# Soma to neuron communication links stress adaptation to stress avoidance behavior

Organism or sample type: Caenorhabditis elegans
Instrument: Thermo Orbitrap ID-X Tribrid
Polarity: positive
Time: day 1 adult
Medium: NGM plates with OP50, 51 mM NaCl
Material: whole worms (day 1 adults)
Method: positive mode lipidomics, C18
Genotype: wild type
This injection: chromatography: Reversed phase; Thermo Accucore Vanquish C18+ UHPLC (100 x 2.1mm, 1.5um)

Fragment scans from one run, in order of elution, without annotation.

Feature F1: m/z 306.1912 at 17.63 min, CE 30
(60.6456;89)|(107.5251;87)|(197.8777;100)|(251.6028;88)

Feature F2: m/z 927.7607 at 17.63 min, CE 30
(186.4935;100)|(200.7099;87)|(307.9701;81)|(318.2055;76)|(378.5060;88)

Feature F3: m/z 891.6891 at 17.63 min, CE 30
(99.0774;4)|(109.1010;4)|(138.1328;4)|(266.9815;3)|(794.5310;4)|(831.6749;8)|(891.6868;100)

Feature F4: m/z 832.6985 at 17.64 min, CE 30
(149.0448;16)|(167.0550;5)|(184.0732;100)|(185.0765;17)|(186.0773;4)|(221.0843;19)|(222.0840;3)|(225.0428;10)|(239.0948;16)|(266.9984;4)|
(281.0509;14)|(285.0093;14)|(299.0616;26)|(300.0614;4)|(341.0174;7)|(344.9742;4)|(355.0697;49)|(356.0694;11)|(359.0289;13)|(400.9863;4)|
(415.0363;8)|(429.0873;3)

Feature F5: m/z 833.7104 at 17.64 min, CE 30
(149.0448;32)|(167.0550;11)|(184.0732;100)|(185.0764;14)|(221.0844;30)|(222.0857;8)|(225.0435;19)|(239.0945;24)|(240.0956;11)|(281.0508;23)|
(282.0515;10)|(285.0089;21)|(299.0617;50)|(300.0611;22)|(341.0189;9)|(355.0701;77)|(356.0704;53)|(357.0693;21)|(359.0287;19)|(360.0255;13)|
(415.0387;9)|(416.0398;9)

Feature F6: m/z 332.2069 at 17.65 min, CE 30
(88.1120;100)|(94.3556;45)|(112.1617;44)|(223.7681;53)|(240.7325;52)

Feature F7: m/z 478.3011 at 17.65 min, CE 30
(54.9839;3)|(59.0602;3)|(88.1119;100)|(103.3047;3)|(108.8062;3)|(126.7671;3)|(347.5320;3)

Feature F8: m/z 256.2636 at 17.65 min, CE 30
(93.7280;14)|(163.4427;13)|(184.0939;13)|(256.2626;100)

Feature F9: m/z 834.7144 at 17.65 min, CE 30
(149.0450;42)|(167.0559;17)|(184.0734;100)|(221.0839;46)|(222.0857;23)|(225.0429;24)|(239.0952;48)|(240.0967;23)|(281.0518;37)|(282.0529;21)|
(285.0106;31)|(287.0070;18)|(299.0615;71)|(300.0632;40)|(301.0609;37)|(355.0699;100)|(356.0717;75)|(357.0689;84)|(358.0687;20)|(359.0279;27)|
(361.0287;20)|(417.0367;20)

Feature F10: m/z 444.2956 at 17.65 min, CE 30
(59.0603;63)|(88.1121;100)|(102.1276;32)|(112.8706;32)|(338.8304;40)

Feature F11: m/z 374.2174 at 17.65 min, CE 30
(59.0606;22)|(74.0961;32)|(88.1120;100)|(244.1916;22)

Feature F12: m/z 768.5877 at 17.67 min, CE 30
(85.1012;30)|(120.9662;42)|(164.0086;62)|(184.0734;19)|(220.9786;18)|(437.9666;17)|(605.5889;68)|(725.5498;100)|(768.5912;54)

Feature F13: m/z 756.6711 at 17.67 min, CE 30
(80.8698;38)|(113.0597;100)|(173.0819;43)|(184.0723;43)|(242.2006;35)|(259.2327;43)|(497.0327;36)

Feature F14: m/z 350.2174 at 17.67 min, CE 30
(53.8604;100)|(55.9880;86)|(61.1999;83)|(109.8674;79)|(146.2084;79)|(247.6875;80)

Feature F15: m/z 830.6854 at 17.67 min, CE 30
(95.0855;1)|(109.1009;1)|(121.1010;1)|(124.9990;1)|(140.0339;1)|(172.0602;3)|(184.0732;100)|(185.0766;1)|(250.2531;2)|(251.2567;2)

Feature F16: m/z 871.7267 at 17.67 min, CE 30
(184.0725;100)|(191.9775;87)|(629.2600;92)|(722.9501;71)

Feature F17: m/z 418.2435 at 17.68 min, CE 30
(56.6227;25)|(73.4605;29)|(88.1121;100)|(93.8371;27)|(102.1275;28)|(267.2095;33)

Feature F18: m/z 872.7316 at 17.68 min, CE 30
(149.0497;85)|(164.0090;100)|(331.3195;94)|(331.7957;84)|(440.8746;98)|(731.5915;100)

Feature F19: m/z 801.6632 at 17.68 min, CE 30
(88.1122;6)|(113.0600;11)|(119.1142;3)|(130.0435;3)|(184.0732;100)|(232.9679;3)|(660.5992;9)

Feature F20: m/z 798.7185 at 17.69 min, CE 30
(88.1119;100)|(117.1545;3)|(184.0731;7)|(238.2538;10)|(250.2529;90)|(268.2639;9)|(368.3918;3)|(594.7195;3)|(618.6207;7)|(780.6767;4)

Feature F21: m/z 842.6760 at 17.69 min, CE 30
(111.4110;25)|(184.0733;100)|(189.3652;26)|(485.5972;30)|(548.2791;25)

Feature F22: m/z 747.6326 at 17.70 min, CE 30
(85.1013;55)|(133.0869;15)|(458.4886;14)|(467.5215;14)|(605.5842;16)|(606.5908;100)

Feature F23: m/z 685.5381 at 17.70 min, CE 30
(85.1009;12)|(95.0856;17)|(109.0645;10)|(212.8023;11)|(289.0641;15)|(685.5300;100)

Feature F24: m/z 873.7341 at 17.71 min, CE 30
(97.4044;26)|(171.3341;24)|(184.0729;38)|(238.6233;25)|(250.2538;100)|(630.6172;66)

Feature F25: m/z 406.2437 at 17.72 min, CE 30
(88.1122;100)|(91.0861;41)|(91.8726;37)|(93.9333;38)|(308.3573;47)

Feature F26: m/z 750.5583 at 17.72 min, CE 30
(88.1120;100)|(94.9996;3)|(420.1068;4)|(437.3277;4)|(563.3465;3)|(617.5619;3)

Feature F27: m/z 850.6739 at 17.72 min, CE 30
(184.0734;4)|(246.9114;1)|(709.6097;2)|(850.6726;100)

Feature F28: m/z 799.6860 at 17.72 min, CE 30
(88.1121;100)|(184.0736;33)|(250.2526;84)|(251.2567;39)|(286.8118;14)|(431.7707;15)|(596.8900;11)

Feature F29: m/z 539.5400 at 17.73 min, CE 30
(58.9293;51)|(67.8941;54)|(88.1123;59)|(89.0598;89)|(98.9471;64)|(112.9398;56)|(133.0858;100)|(513.4713;65)|(533.2438;58)

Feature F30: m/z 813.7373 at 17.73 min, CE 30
(102.1280;50)|(184.0735;100)|(235.2695;35)|(250.2533;97)|(251.2567;98)|(252.2611;51)|(284.8142;36)

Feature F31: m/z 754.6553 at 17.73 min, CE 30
(82.8804;100)|(270.4133;95)|(486.0102;95)

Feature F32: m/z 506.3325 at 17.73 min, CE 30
(54.7705;21)|(59.0603;22)|(62.6790;21)|(75.2572;18)|(85.6687;18)|(88.1118;100)|(88.4723;20)|(89.8444;17)|(96.1722;19)|(102.1287;18)|
(164.2988;22)|(216.5563;19)

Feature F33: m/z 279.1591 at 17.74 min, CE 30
(149.0233;100)

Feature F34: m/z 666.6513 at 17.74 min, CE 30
(250.2535;73)|(381.2981;100)|(520.4594;22)|(575.5161;25)|(653.0889;21)

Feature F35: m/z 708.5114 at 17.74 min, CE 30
(102.1282;21)|(210.7877;18)|(213.1574;13)|(390.7711;14)|(495.2660;100)|(551.3295;94)|(607.3899;57)|(663.4549;28)

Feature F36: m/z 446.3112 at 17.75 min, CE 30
(88.1118;100)|(99.5673;21)|(102.1274;42)|(114.5945;22)|(118.2555;20)

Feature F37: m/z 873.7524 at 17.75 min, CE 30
(161.7965;56)|(184.0735;100)|(422.8670;54)|(691.3511;58)|(859.3808;67)

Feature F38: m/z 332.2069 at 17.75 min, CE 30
(57.1497;58)|(70.2946;47)|(74.1855;61)|(77.2596;45)|(88.1121;100)|(133.5078;43)|(135.1390;44)|(173.1997;42)|(201.7356;50)|(224.6763;46)|
(249.3560;47)

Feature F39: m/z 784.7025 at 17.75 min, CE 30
(184.0739;100)|(277.5548;38)

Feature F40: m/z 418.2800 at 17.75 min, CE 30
(59.0602;52)|(88.1120;100)|(102.1280;46)|(219.9177;31)|(263.1741;32)

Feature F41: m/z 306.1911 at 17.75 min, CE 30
(50.5252;94)|(76.7980;85)|(87.7158;81)|(95.6817;89)|(108.2424;89)|(164.7099;94)|(175.4881;100)|(218.9075;84)

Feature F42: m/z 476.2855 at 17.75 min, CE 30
(73.9566;63)|(76.1006;59)|(88.1119;100)|(169.8873;59)|(185.2161;64)|(259.1715;51)

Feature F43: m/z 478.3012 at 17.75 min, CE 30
(59.0603;4)|(88.1119;100)|(108.0646;4)|(135.4378;4)

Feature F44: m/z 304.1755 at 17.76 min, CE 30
(55.0889;100)|(70.1951;99)|(75.3112;93)|(79.8459;91)|(124.1030;89)|(235.5110;91)

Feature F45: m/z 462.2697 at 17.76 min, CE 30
(59.0604;33)|(82.9252;34)|(88.1121;100)|(102.1273;80)|(200.8476;27)|(445.0826;29)

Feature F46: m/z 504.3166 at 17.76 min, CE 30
(53.7364;26)|(56.7760;26)|(88.1121;100)|(102.1275;28)|(227.4927;24)|(326.4343;27)

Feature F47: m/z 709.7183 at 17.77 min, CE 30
(102.1275;100)|(103.1311;12)|(124.6802;5)|(136.9468;5)

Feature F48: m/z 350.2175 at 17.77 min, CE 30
(61.1347;90)|(62.1025;100)|(68.7458;91)|(83.3020;97)|(110.6258;88)|(156.0975;100)

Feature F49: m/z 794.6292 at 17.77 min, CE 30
(123.1167;44)|(132.1391;88)|(184.0736;100)|(201.1624;44)|(268.2642;47)|(420.4261;39)|(668.3933;44)|(769.5136;46)

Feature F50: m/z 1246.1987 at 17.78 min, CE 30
(238.2519;14)|(250.2527;100)|(250.2847;5)|(251.2559;23)|(268.2632;11)|(478.6973;3)|(483.4687;3)|(590.5884;13)|(591.5878;7)|(602.5906;4)|
(620.5963;4)

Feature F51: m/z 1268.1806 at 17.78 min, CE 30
(431.8045;1)|(630.4426;2)|(630.4686;2)|(630.5789;100)|(630.7130;4)|(631.5821;15)|(632.5831;2)|(660.4452;3)|(660.5904;87)|(661.5933;11)

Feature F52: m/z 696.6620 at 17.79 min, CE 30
(81.0698;2)|(88.1119;100)|(89.1092;2)|(89.1152;10)|(114.8525;2)|(250.2522;4)|(268.2636;4)|(678.6420;4)

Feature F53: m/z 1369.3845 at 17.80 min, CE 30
(149.0444;26)|(221.0849;9)|(223.0628;9)|(224.0629;5)|(225.0424;15)|(267.0004;11)|(281.0507;16)|(285.0102;28)|(286.0115;7)|(299.0612;32)|
(320.8049;5)|(341.0177;21)|(355.0696;100)|(356.0706;29)|(359.0284;52)|(360.0289;15)|(415.0398;8)|(429.0891;18)|(430.0916;13)|(555.8356;5)|
(1338.3396;6)

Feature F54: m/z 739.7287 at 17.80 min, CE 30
(102.1275;100)|(132.1389;18)|(408.9833;7)|(657.5419;14)

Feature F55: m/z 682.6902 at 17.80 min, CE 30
(74.0962;100)|(236.2341;16)|(250.2536;46)|(382.3058;25)|(383.3065;27)|(605.5456;23)

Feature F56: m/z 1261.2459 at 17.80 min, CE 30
(410.0628;100)|(948.1857;99)

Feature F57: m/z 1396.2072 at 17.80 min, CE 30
(156.8971;90)|(212.8632;91)|(216.7788;87)|(226.0904;84)|(226.7546;89)|(267.9100;94)|(365.0445;92)|(382.1288;94)|(383.0199;90)|(447.1974;90)|
(517.8323;96)|(559.1119;86)|(659.9957;100)|(667.8332;89)|(681.3837;89)|(704.0327;86)|(836.7224;90)|(998.2049;96)|(1038.0946;90)|(1254.7905;93)|
(1373.9895;90)|(1393.0162;97)

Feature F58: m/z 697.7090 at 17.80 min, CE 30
(88.1119;100)|(89.1153;18)|(97.9017;9)|(106.0101;8)|(112.8551;8)|(167.9248;8)|(250.2544;22)|(540.9355;9)|(674.6183;10)

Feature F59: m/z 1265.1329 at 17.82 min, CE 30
(157.6011;6)|(283.2118;7)|(630.5786;100)|(657.5466;19)

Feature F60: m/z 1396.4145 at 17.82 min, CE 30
(146.0192;77)|(256.0180;86)|(270.3171;85)|(392.9777;82)|(1307.4833;100)

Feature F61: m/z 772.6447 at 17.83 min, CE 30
(102.1276;15)|(165.1595;15)|(184.0731;100)|(250.2520;18)

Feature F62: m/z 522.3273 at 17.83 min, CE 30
(88.1122;100)|(98.1021;34)|(100.9383;37)|(102.1277;31)|(193.1852;32)|(202.8612;28)|(345.6691;34)

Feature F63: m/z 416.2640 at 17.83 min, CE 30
(59.0604;23)|(69.0442;19)|(88.1116;100)|(102.1275;20)
